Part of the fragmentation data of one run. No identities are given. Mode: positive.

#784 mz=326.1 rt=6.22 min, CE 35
127.0   5
145.0   7
163.0   11
164.1   1
193.1   1
199.2   2
217.2   2
223.0   2
229.0   1
240.9   1
247.1   3
253.0   8
258.2   3
259.0   13
260.0   1
271.1   26
272.1   2
288.3   11
289.0   100
290.0   11
307.1   7

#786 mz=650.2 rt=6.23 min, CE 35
223.2   3
241.2   1
247.0   1
253.0   4
254.2   1
258.5   2
259.1   4
271.1   8
288.9   18
325.0   100
325.9   4
420.6   1
486.0   3
486.7   13

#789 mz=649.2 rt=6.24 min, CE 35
223.2   4
235.2   1
241.2   4
253.2   7
258.9   4
271.2   11
288.5   4
289.1   17
325.0   100
486.7   9

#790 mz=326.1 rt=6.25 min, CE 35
127.1   5
145.0   7
163.0   11
199.2   2
211.0   2
217.0   3
223.1   2
229.2   1
241.0   1
247.1   4
253.0   8
258.1   2
258.9   12
260.0   1
271.1   26
272.0   4
287.1   1
288.9   100
290.0   11
307.0   7

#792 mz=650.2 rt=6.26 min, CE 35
199.2   1
223.2   3
241.1   1
247.0   2
253.0   3
258.7   3
271.0   11
288.3   2
289.1   14
289.9   2
307.3   2
325.0   100
326.1   4
420.2   1
486.2   6
486.8   10

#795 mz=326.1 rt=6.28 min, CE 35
127.1   6
145.0   6
163.0   12
199.1   2
217.0   3
223.1   3
229.2   1
241.0   1
247.1   3
253.0   8
258.2   2
258.9   14
268.3   1
271.1   30
272.1   3
288.3   17
289.0   100
290.0   14
307.0   8

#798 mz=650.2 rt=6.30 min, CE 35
199.2   1
217.0   2
223.1   5
224.4   2
229.0   2
236.1   2
241.2   1
248.4   1
253.1   5
258.4   2
259.0   2
261.1   2
271.0   7
272.3   1
279.3   1
288.9   16
307.2   1
325.0   100
325.9   5
450.7   3
468.1   1
483.2   2
486.1   9
486.9   9
488.0   2

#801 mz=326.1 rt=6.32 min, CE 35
127.1   5
145.1   6
163.0   10
193.1   1
199.1   2
217.0   2
223.1   2
229.1   2
241.1   2
247.1   4
253.1   9
254.1   1
258.1   2
259.0   13
260.1   1
268.3   2
271.0   25
272.2   3
287.5   2
288.9   100
290.0   11
307.1   7

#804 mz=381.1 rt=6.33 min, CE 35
201.2   2
219.1   3
220.1   1
290.0   21
290.6   3
312.0   100
313.1   11
314.1   11

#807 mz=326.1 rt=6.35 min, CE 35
127.2   8
145.1   9
162.9   14
192.8   1
199.1   2
217.0   3
223.2   2
229.2   1
247.1   4
253.0   9
254.1   1
258.1   3
258.9   16
260.0   2
268.2   4
269.3   1
271.1   27
272.2   3
288.2   15
289.0   100
290.1   12
307.0   9

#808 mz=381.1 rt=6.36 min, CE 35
201.2   2
219.0   6
273.2   1
287.5   1
290.1   21
290.7   6
312.0   100
313.0   15
314.1   10
363.3   2

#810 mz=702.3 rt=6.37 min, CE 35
223.1   1
235.0   2
271.1   14
289.1   6
324.2   13
325.2   43
360.0   100
361.0   11
486.8   14
504.2   4
504.9   5
521.4   2
522.7   4
581.9   6
583.2   2
627.2   9

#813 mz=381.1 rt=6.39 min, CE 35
201.1   2
219.2   5
290.0   9
290.9   2
312.0   100
313.0   15
314.2   7

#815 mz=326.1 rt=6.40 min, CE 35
97.0   1
127.2   7
145.1   9
163.0   14
192.9   2
199.1   2
211.1   1
217.0   3
223.0   3
229.2   2
241.1   1
247.0   4
253.0   9
254.1   2
258.0   2
258.8   15
259.8   2
268.2   10
269.3   2
271.1   28
272.2   3
288.3   26
289.0   100
289.9   15
307.0   8

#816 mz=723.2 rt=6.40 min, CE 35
381.1   100
441.3   1
483.3   1
544.5   1
680.4   2
690.7   2

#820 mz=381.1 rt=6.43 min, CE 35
200.9   5
219.1   7
310.1   1
311.5   20
312.1   100
313.1   15
314.1   13

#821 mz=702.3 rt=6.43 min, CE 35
223.1   4
253.0   11
287.9   12
324.5   38
325.3   10
342.9   96
360.0   100
361.0   25
503.9   19
522.8   50
538.1   22
592.2   8

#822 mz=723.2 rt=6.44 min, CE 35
381.2   100

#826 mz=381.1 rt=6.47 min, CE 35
201.0   3
219.2   6
311.9   100
313.0   10
314.1   11

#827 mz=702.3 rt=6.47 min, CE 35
323.7   24
325.1   55
341.4   11
343.0   74
360.2   72
361.1   47
377.0   17
504.4   100
683.3   9

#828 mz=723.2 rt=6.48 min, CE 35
219.3   2
381.1   100

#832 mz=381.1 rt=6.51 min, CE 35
201.1   8
219.1   5
310.0   2
311.9   100
313.0   11
314.0   11

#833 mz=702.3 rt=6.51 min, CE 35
325.0   32
342.0   10
342.8   59
355.3   15
359.6   100
360.8   88
504.8   13
521.7   89
522.7   77
611.5   19

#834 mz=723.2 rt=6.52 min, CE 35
379.8   1
381.2   100
608.4   1

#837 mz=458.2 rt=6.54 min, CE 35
276.6   11
277.4   22
278.1   49
284.5   18
289.3   9
295.3   62
295.9   5
306.5   26
324.8   11
341.7   17
343.4   3
349.1   29
362.4   48
367.1   100
393.2   5
411.0   7
411.9   8
439.2   18

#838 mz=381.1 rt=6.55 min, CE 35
116.2   1
201.0   5
219.2   7
310.9   3
311.9   100
313.0   10
314.1   10

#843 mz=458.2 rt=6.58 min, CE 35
201.7   5
279.1   2
295.6   2
362.3   100
367.1   26
410.9   4
438.9   9
439.8   14
441.6   3

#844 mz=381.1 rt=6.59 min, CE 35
116.0   2
201.1   5
219.2   6
309.9   2
311.1   3
312.1   100
313.1   12
314.1   9

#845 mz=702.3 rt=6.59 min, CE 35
246.3   26
253.0   7
258.9   16
289.3   16
324.8   66
337.2   8
342.9   100
359.5   25
360.1   99
448.3   26
487.1   39
504.8   58
522.6   57
568.8   31
570.6   44
588.6   24
684.1   17

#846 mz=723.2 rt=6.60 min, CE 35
219.5   1
381.1   100
565.3   5

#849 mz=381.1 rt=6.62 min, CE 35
201.1   6
219.2   4
310.3   1
311.9   100
313.1   12
314.1   12

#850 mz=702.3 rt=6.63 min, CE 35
241.2   14
325.2   20
342.7   21
357.7   4
360.0   100
360.9   6
374.6   6
375.4   3
428.7   2
432.4   3
438.9   3
474.9   11
503.2   12
504.4   34
522.5   18
524.9   10
684.0   9

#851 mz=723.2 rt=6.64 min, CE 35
297.2   2
381.2   100
397.2   3
514.2   2
551.2   5
560.0   1
632.1   3
681.0   6

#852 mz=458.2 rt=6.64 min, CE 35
134.0   2
248.2   2
253.3   1
272.5   2
279.5   4
314.8   2
333.5   8
335.4   4
354.2   18
362.1   100
362.7   34
367.2   2
368.6   10
411.2   15
439.0   16
440.3   1
441.7   5

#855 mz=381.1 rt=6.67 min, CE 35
201.2   3
219.1   3
312.0   100
313.0   11
314.0   11

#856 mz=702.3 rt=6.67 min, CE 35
288.8   31
325.2   45
342.7   14
359.3   33
360.0   100
360.7   34
366.1   30
379.3   13
391.1   26
447.0   10
450.1   58
490.6   21
504.6   30
509.0   20
510.3   24
522.7   23
535.2   18
572.9   38
683.0   34

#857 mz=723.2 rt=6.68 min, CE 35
381.1   100
499.9   10
514.3   2
551.8   4

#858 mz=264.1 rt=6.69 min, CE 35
147.2   2
198.2   1
199.2   1
200.0   1
228.2   35
229.2   1
245.5   10
246.2   100
247.1   2

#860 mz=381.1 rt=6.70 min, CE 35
201.1   2
219.1   3
310.1   1
311.9   100
313.0   10
314.1   8

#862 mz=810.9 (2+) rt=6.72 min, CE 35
439.3   2
456.4   2
666.1   19
667.1   4
679.9   31
680.7   44
682.2   2
722.4   11
723.1   13
727.7   5
728.6   4
736.6   100
737.6   21
764.2   3
788.1   20
793.1   7
793.8   3
994.6   6
995.5   4
1065.6   9
1066.7   3
1164.6   23
1165.7   12
1166.8   3
1221.6   11
1222.6   7
1223.6   2
1358.7   3

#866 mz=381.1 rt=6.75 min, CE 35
201.1   2
219.1   2
310.3   2
312.0   100
313.0   12
314.0   10

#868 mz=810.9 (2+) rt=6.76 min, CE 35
308.5   7
456.3   5
538.3   5
555.4   4
666.2   39
667.3   5
679.9   67
680.6   65
681.6   6
722.8   35
727.6   11
728.8   4
736.4   95
737.1   100
738.1   5
788.1   27
789.0   11
793.0   5
793.8   12
994.4   8
1065.6   17
1066.7   10
1164.6   40
1165.6   20
1166.7   4
1221.7   16
1222.7   7
1223.8   4

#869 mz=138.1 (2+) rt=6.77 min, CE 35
81.0   12
85.0   65
92.1   60
94.2   100
95.2   90
100.7   15
119.2   48
138.1   65

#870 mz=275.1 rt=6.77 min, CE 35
94.0   8
138.1   100
139.2   6
152.1   38
153.2   3
187.2   3
199.1   2
231.1   10
232.1   1

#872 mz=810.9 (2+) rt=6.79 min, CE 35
308.3   2
538.3   2
657.0   2
666.0   13
667.2   2
680.0   50
681.1   13
682.3   2
722.7   13
727.6   3
728.5   3
736.6   100
737.5   15
780.3   2
788.1   19
792.9   3
793.6   6
994.6   4
995.6   3
1037.7   2
1065.6   6
1066.6   6
1164.6   18
1165.7   10
1166.7   4
1221.7   8
1222.7   6
1358.6   2

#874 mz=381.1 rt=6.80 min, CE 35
201.1   1
219.1   2
312.0   100
313.0   14
314.0   9

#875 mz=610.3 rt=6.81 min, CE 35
174.2   2
195.2   15
196.1   2
224.3   2
236.2   8
365.3   10
366.4   2
368.2   10
369.3   3
381.3   2
395.2   2
396.2   2
397.3   87
398.3   20
399.4   4
413.3   3
434.2   3
436.3   11
437.3   4
448.3   100
449.3   22
450.4   3
560.2   2
577.3   19
578.4   7
579.5   2
592.5   3
593.5   2

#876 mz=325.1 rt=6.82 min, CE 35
97.0   2
127.2   4
145.0   5
163.1   8
212.1   4
217.1   2
223.2   2
241.2   1
247.0   2
253.0   4
257.7   1
258.9   6
268.2   100
269.2   15
270.5   4
271.1   13
282.1   1
288.3   7
288.9   48
290.0   2
306.0   1
307.1   8
315.1   4
315.9   2

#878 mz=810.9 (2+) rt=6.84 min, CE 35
308.4   4
439.2   3
456.3   3
666.2   25
667.1   7
680.0   91
681.1   17
722.4   11
723.1   14
727.8   8
736.4   100
737.2   95
738.4   5
763.8   4
788.1   27
789.2   5
793.1   13
794.0   6
994.7   6
995.7   3
1065.4   15
1066.6   8
1164.5   27
1165.5   20
1166.7   8
1221.6   15
1222.6   8
1223.7   5

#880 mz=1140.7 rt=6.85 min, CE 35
799.2   1
879.5   2
914.7   2
915.6   3
979.4   1
995.7   1
1010.6   1
1037.8   1
1053.5   1
1054.8   3
1064.2   2
1064.9   1
1081.6   100
1082.6   59
1083.6   19
1084.6   4
1111.7   6
1121.7   37
1122.6   13
1123.8   9
1124.7   4

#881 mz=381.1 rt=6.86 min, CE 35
289.9   1
312.0   100
313.1   15
314.0   11

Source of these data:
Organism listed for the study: Solanum melongena
Mass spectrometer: LTQ-FT (Thermo Fisher Scientific)
Sample: cultivar: Senryounigou; tissue: flesh of fruit; organism: Solanum melongena
Dataset: Comparison of metabolites among eggplant fruit tissues
Repository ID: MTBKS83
